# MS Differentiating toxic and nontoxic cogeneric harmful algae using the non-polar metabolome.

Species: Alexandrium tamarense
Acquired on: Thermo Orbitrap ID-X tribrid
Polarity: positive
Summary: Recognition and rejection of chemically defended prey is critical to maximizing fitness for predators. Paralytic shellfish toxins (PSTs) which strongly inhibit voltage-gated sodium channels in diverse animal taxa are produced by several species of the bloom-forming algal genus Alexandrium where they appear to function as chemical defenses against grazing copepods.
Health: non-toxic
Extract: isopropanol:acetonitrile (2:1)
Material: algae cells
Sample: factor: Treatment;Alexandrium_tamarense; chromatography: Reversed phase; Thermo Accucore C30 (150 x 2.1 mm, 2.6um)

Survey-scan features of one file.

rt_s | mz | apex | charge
404 | 1824.450 | 2.0e6 | 1
404 | 1289.864 | 1.9e6 | 1
404 | 1272.838 | 1.1e6 | 1
404 | 1799.289 | 1.1e6 | 1
404 | 783.648 | 7.7e5 | 1
404 | 1192.881 | 6.2e5 | -
404 | 920.619 | 4.7e5 | -
404 | 904.940 | 4.2e5 | -
404 | 765.618 | 3.4e5 | -
404 | 593.598 | 2.6e6 | 1
404 | 866.708 | 1.9e6 | 1
404 | 680.703 | 1.6e6 | 1
404 | 694.719 | 1.5e6 | 1
404 | 1047.818 | 1.1e6 | 1
404 | 1761.403 | 1.0e6 | 1
404 | 1002.698 | 7.2e5 | 1
404 | 173.448 | 7.2e5 | -
404 | 935.212 | 5.4e5 | -
404 | 1174.933 | 5.2e5 | 1
404 | 1550.061 | 4.7e5 | -
404 | 680.480 | 4.2e5 | -
404 | 1001.541 | 4.1e5 | -
404 | 857.649 | 3.9e5 | -
405 | 1118.786 | 2.4e6 | 1
405 | 936.786 | 1.7e6 | 1
405 | 950.802 | 1.2e6 | 1
405 | 892.724 | 7.3e5 | 1
405 | 910.555 | 4.3e5 | -
405 | 812.698 | 2.5e6 | 1
405 | 1777.355 | 1.0e6 | -
405 | 876.672 | 8.1e5 | 1
405 | 173.449 | 6.8e5 | -
405 | 1022.753 | 6.6e5 | -
405 | 1274.844 | 3.9e5 | -
405 | 638.656 | 3.8e5 | -
405 | 1779.363 | 3.6e5 | -
406 | 1382.929 | 1.5e6 | 1
406 | 782.645 | 1.3e6 | -
406 | 1099.742 | 7.8e5 | 1
406 | 1218.860 | 7.3e5 | 1
406 | 1150.886 | 4.6e5 | 1
406 | 962.802 | 3.3e5 | -
407 | 966.755 | 1.9e6 | 1
407 | 1120.802 | 8.5e5 | 1
407 | 870.661 | 7.2e5 | 1
407 | 881.706 | 7.1e5 | -
407 | 1332.913 | 7.0e5 | 1
407 | 1828.375 | 3.8e5 | -
407 | 714.603 | 2.4e6 | 1
407 | 834.713 | 2.3e6 | 1
407 | 846.293 | 7.8e5 | 1
407 | 833.649 | 7.6e5 | -
407 | 1246.849 | 6.2e5 | 1
407 | 1803.262 | 4.9e5 | -
407 | 804.672 | 4.3e5 | -
407 | 914.636 | 4.2e5 | -
407 | 924.708 | 3.5e5 | -
407 | 1551.071 | 3.1e5 | 1
408 | 918.740 | 8.8e5 | 1
408 | 988.818 | 7.7e5 | 1
408 | 978.754 | 7.3e5 | 1
408 | 988.739 | 6.3e5 | 1
408 | 953.606 | 6.1e5 | 1
408 | 1847.319 | 5.1e5 | 1
408 | 740.640 | 3.9e5 | 1
408 | 992.770 | 3.9e5 | 1
408 | 920.677 | 2.4e6 | 1
408 | 959.687 | 2.1e6 | 1
408 | 647.459 | 1.4e6 | 1
408 | 508.545 | 1.2e6 | 1
408 | 1028.849 | 8.7e5 | 1
408 | 1192.932 | 7.1e5 | 1
408 | 858.661 | 6.9e5 | -
408 | 856.703 | 6.3e5 | 1
408 | 859.664 | 6.2e5 | -
408 | 595.650 | 4.9e5 | -
408 | 974.723 | 4.7e5 | -
408 | 1460.976 | 3.3e5 | 1
409 | 854.745 | 2.3e6 | 1
409 | 914.745 | 2.3e6 | 1
409 | 944.755 | 2.0e6 | 1
409 | 1014.833 | 1.5e6 | 1
409 | 1061.834 | 1.1e6 | 1
409 | 880.703 | 1.0e6 | -
409 | 917.725 | 9.5e5 | 1
409 | 1171.740 | 6.1e5 | -
409 | 931.741 | 5.3e5 | -
409 | 776.640 | 3.6e5 | -
409 | 1561.138 | 3.1e5 | -
409 | 957.737 | 3.1e5 | -
409 | 847.646 | 2.9e6 | 1
409 | 1170.818 | 2.6e6 | 1
409 | 917.579 | 1.5e6 | 1
409 | 800.604 | 1.3e6 | -
409 | 1078.865 | 7.6e5 | -
409 | 950.744 | 6.7e5 | -
409 | 896.677 | 4.9e5 | -
409 | 1535.173 | 4.1e5 | -
409 | 1214.880 | 3.7e5 | 1
410 | 931.722 | 1.4e6 | -
